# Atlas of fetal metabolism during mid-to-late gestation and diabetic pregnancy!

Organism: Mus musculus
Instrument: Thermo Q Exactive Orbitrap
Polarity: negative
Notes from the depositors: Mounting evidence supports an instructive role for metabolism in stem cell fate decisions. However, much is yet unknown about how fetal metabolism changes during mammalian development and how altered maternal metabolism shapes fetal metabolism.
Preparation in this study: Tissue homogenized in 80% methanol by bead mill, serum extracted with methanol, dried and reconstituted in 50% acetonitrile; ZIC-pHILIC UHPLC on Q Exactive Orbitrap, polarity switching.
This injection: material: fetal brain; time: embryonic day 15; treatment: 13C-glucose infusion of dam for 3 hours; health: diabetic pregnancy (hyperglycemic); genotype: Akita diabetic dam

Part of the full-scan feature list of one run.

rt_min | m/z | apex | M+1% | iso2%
18.89 | 138.990 | 3.0e4 | - | -
18.89 | 578.686 | 2.9e4 | - | -
18.89 | 622.708 | 2.7e4 | - | -
18.89 | 244.892 | 2.7e4 | - | -
18.89 | 139.992 | 2.5e4 | - | -
18.89 | 163.935 | 2.4e4 | - | -
18.89 | 509.731 | 2.1e4 | - | -
18.89 | 818.558 | 2.0e4 | - | -
18.89 | 234.902 | 2.0e4 | - | -
18.89 | 662.666 | 1.8e4 | - | -
18.89 | 836.531 | 1.7e4 | - | -
18.89 | 619.679 | 1.4e4 | - | -
18.95 | 116.954 | 2.1e5 | - | -
18.95 | 141.972 | 1.7e5 | - | -
18.95 | 240.857 | 1.3e5 | - | -
18.95 | 160.970 | 1.2e5 | - | -
18.95 | 512.684 | 1.0e5 | - | -
18.95 | 160.943 | 7.8e4 | - | -
18.95 | 674.640 | 7.5e4 | - | -
18.95 | 658.667 | 7.2e4 | - | -
18.95 | 196.925 | 5.6e4 | - | -
18.95 | 184.987 | 5.4e4 | - | -
18.95 | 156.918 | 5.1e4 | - | -
18.95 | 576.682 | 5.1e4 | - | -
18.95 | 254.862 | 5.0e4 | - | -
18.95 | 660.665 | 4.4e4 | - | -
18.95 | 634.621 | 4.2e4 | - | -
18.95 | 560.708 | 4.1e4 | - | -
18.95 | 158.910 | 3.9e4 | - | -
18.95 | 440.769 | 3.8e4 | - | -
18.95 | 516.719 | 3.7e4 | - | -
18.95 | 238.884 | 3.4e4 | - | -
18.95 | 160.976 | 3.2e4 | - | -
18.95 | 734.578 | 3.2e4 | - | -
18.95 | 134.924 | 3.1e4 | - | -
18.95 | 536.701 | 3.0e4 | - | -
18.95 | 150.946 | 3.0e4 | - | -
18.95 | 384.841 | 2.9e4 | - | -
18.95 | 712.595 | 2.8e4 | - | -
18.95 | 378.768 | 2.6e4 | - | -
18.95 | 210.881 | 2.5e4 | - | -
18.95 | 796.578 | 2.5e4 | - | -
18.95 | 219.881 | 2.5e4 | - | -
18.95 | 678.642 | 2.4e4 | - | -
18.95 | 220.927 | 2.0e4 | - | -
18.95 | 780.604 | 1.9e4 | - | -
18.95 | 233.102 | 1.7e4 | - | -
19.01 | 116.925 | 2.3e5 | - | -
19.01 | 194.948 | 1.2e5 | - | -
19.01 | 182.955 | 1.1e5 | - | -
19.01 | 161.003 | 8.3e4 | - | -
19.01 | 116.976 | 8.1e4 | - | -
19.01 | 160.895 | 7.8e4 | - | -
19.01 | 72.985 | 7.3e4 | - | -
19.01 | 156.938 | 6.1e4 | - | -
19.01 | 198.980 | 5.6e4 | - | -
19.01 | 182.996 | 5.2e4 | - | -
19.01 | 154.966 | 4.2e4 | - | -
19.01 | 154.907 | 4.2e4 | - | -
19.01 | 236.959 | 4.1e4 | - | -
19.01 | 567.696 | 3.5e4 | - | -
19.01 | 577.687 | 3.1e4 | - | -
19.01 | 736.640 | 2.9e4 | - | -
19.01 | 220.975 | 2.2e4 | - | -
19.01 | 144.954 | 2.1e4 | - | -
19.01 | 559.709 | 2.0e4 | - | -
19.01 | 782.603 | 1.6e4 | - | -
19.07 | 116.974 | 1.5e5 | - | -
19.07 | 72.952 | 6.2e4 | - | -
19.07 | 566.697 | 3.1e4 | - | -
19.07 | 758.622 | 3.0e4 | - | -
19.07 | 276.894 | 2.6e4 | - | -
19.07 | 617.674 | 2.5e4 | - | -
19.07 | 525.705 | 2.1e4 | - | -
19.07 | 160.963 | 2.0e4 | - | -
19.07 | 677.643 | 1.7e4 | - | -
19.12 | 664.673 | 1.4e4 | - | -
19.18 | 184.967 | 8.7e4 | - | -
19.18 | 182.998 | 3.3e4 | - | -
19.24 | 118.008 | 1.7e4 | - | -
19.24 | 569.701 | 1.7e4 | - | -
19.30 | 497.742 | 1.6e4 | - | -
19.36 | 183.027 | 9.5e4 | - | -
19.36 | 584.689 | 1.6e4 | - | -
19.42 | 184.894 | 4.5e4 | - | -
19.42 | 184.934 | 4.5e4 | - | -
19.47 | 182.937 | 1.4e5 | - | -
19.47 | 94.969 | 2.2e4 | - | -
19.47 | 396.795 | 2.0e4 | - | -
19.47 | 534.710 | 1.4e4 | - | -
19.53 | 182.946 | 3.1e4 | - | -
19.53 | 160.972 | 2.6e4 | - | -
19.53 | 178.902 | 1.3e4 | - | -
19.59 | 183.028 | 1.4e5 | - | -
19.59 | 185.027 | 4.5e4 | - | -
19.59 | 470.760 | 1.9e4 | - | -
19.59 | 117.953 | 1.6e4 | - | -
19.59 | 508.715 | 1.4e4 | - | -
19.59 | 392.773 | 1.4e4 | - | -
19.64 | 184.988 | 4.1e4 | - | -
19.64 | 95.004 | 2.3e4 | - | -
19.70 | 182.955 | 1.1e5 | - | -
19.70 | 370.804 | 2.0e4 | - | -
19.70 | 380.822 | 1.9e4 | - | -
19.70 | 336.808 | 1.6e4 | - | -
19.76 | 182.895 | 9.4e4 | - | -
19.76 | 266.892 | 1.7e4 | - | -
19.76 | 474.775 | 1.5e4 | - | -
19.76 | 270.848 | 1.4e4 | - | -
19.76 | 272.837 | 1.4e4 | - | -
19.76 | 498.736 | 1.4e4 | - | -
19.76 | 294.851 | 1.3e4 | - | -
19.82 | 184.952 | 3.4e4 | - | -
19.82 | 298.876 | 3.0e4 | - | -
19.82 | 278.877 | 2.3e4 | - | -
19.82 | 376.799 | 2.3e4 | - | -
19.88 | 210.925 | 5.8e4 | - | -
19.88 | 382.817 | 4.1e4 | - | -
19.88 | 94.969 | 1.9e4 | - | -
19.88 | 192.915 | 1.6e4 | - | -
19.88 | 232.892 | 1.5e4 | - | -
19.88 | 324.855 | 1.5e4 | - | -
19.88 | 364.847 | 1.4e4 | - | -
19.88 | 354.830 | 1.4e4 | - | -
19.93 | 120.971 | 2.1e5 | - | -
19.93 | 448.788 | 2.5e4 | - | -
19.93 | 320.833 | 2.4e4 | - | -
19.93 | 386.826 | 2.0e4 | - | -
19.93 | 508.763 | 1.4e4 | - | -
19.93 | 338.844 | 1.3e4 | - | -
19.93 | 101.979 | 1.3e4 | - | -
19.93 | 256.863 | 1.3e4 | - | -
19.99 | 326.851 | 7.7e4 | - | -
19.99 | 270.893 | 7.0e4 | - | -
19.99 | 216.930 | 4.5e4 | - | -
19.99 | 366.843 | 2.8e4 | - | -
19.99 | 360.825 | 2.6e4 | - | -
19.99 | 250.918 | 2.2e4 | - | -
19.99 | 282.903 | 2.0e4 | - | -
19.99 | 222.910 | 1.7e4 | - | -
19.99 | 408.807 | 1.7e4 | - | -
19.99 | 91.030 | 1.5e4 | - | -
19.99 | 328.849 | 1.4e4 | - | -
20.05 | 182.896 | 1.2e5 | - | -
20.05 | 238.888 | 5.5e4 | - | -
20.05 | 330.859 | 3.7e4 | - | -
20.05 | 370.852 | 3.6e4 | - | -
20.05 | 174.917 | 1.7e4 | - | -
20.05 | 432.815 | 1.6e4 | - | -
20.05 | 327.984 | 1.6e4 | - | -
20.05 | 310.884 | 1.4e4 | - | -
20.05 | 430.818 | 1.4e4 | - | -
20.05 | 322.870 | 1.3e4 | - | -
20.05 | 348.870 | 1.3e4 | - | -
20.11 | 244.905 | 1.2e5 | - | -
20.11 | 182.979 | 3.1e4 | - | -
20.11 | 184.935 | 2.8e4 | - | -
20.11 | 344.851 | 2.4e4 | - | -
20.11 | 292.875 | 1.8e4 | - | -
20.17 | 310.877 | 5.4e4 | - | -
20.17 | 288.895 | 3.2e4 | - | -
20.17 | 392.834 | 2.5e4 | - | -
20.17 | 350.869 | 2.3e4 | - | -
20.17 | 352.840 | 1.9e4 | - | -
20.17 | 304.860 | 1.7e4 | - | -
20.17 | 476.816 | 1.3e4 | - | -
20.22 | 154.946 | 4.2e4 | - | -
20.35 | 103.998 | 1.6e4 | - | -
20.35 | 94.982 | 1.3e4 | - | -
20.46 | 200.956 | 5.5e4 | - | -
20.46 | 315.885 | 2.1e4 | - | -
20.46 | 316.892 | 1.7e4 | - | -
20.52 | 183.029 | 1.3e5 | - | -
20.52 | 182.987 | 1.1e5 | - | -
20.52 | 94.969 | 2.1e4 | - | -
20.58 | 184.967 | 1.2e5 | - | -
20.58 | 266.929 | 2.3e4 | - | -
20.64 | 171.959 | 1.6e4 | - | -
20.64 | 184.937 | 1.5e4 | - | -
20.70 | 182.899 | 1.2e5 | - | -
20.70 | 182.938 | 1.1e5 | - | -
20.70 | 183.026 | 7.4e4 | - | -
20.70 | 184.895 | 3.7e4 | - | -
20.75 | 154.946 | 4.6e4 | - | -
20.75 | 234.944 | 3.6e4 | - | -
20.81 | 94.989 | 2.2e4 | - | -
20.81 | 255.918 | 2.1e4 | - | -
20.81 | 224.915 | 1.7e4 | - | -
20.87 | 185.028 | 4.0e4 | - | -
20.87 | 336.867 | 4.0e4 | - | -
20.87 | 256.915 | 1.4e4 | - | -
20.87 | 300.916 | 1.3e4 | - | -
20.93 | 123.945 | 2.7e4 | - | -
20.99 | 160.964 | 2.5e4 | - | -
21.05 | 182.896 | 8.2e4 | - | -
21.05 | 182.927 | 1.9e4 | - | -
21.05 | 342.872 | 1.5e4 | - | -
21.10 | 314.885 | 1.1e5 | - | -
21.10 | 176.941 | 2.2e4 | - | -
21.16 | 272.921 | 1.4e4 | - | -
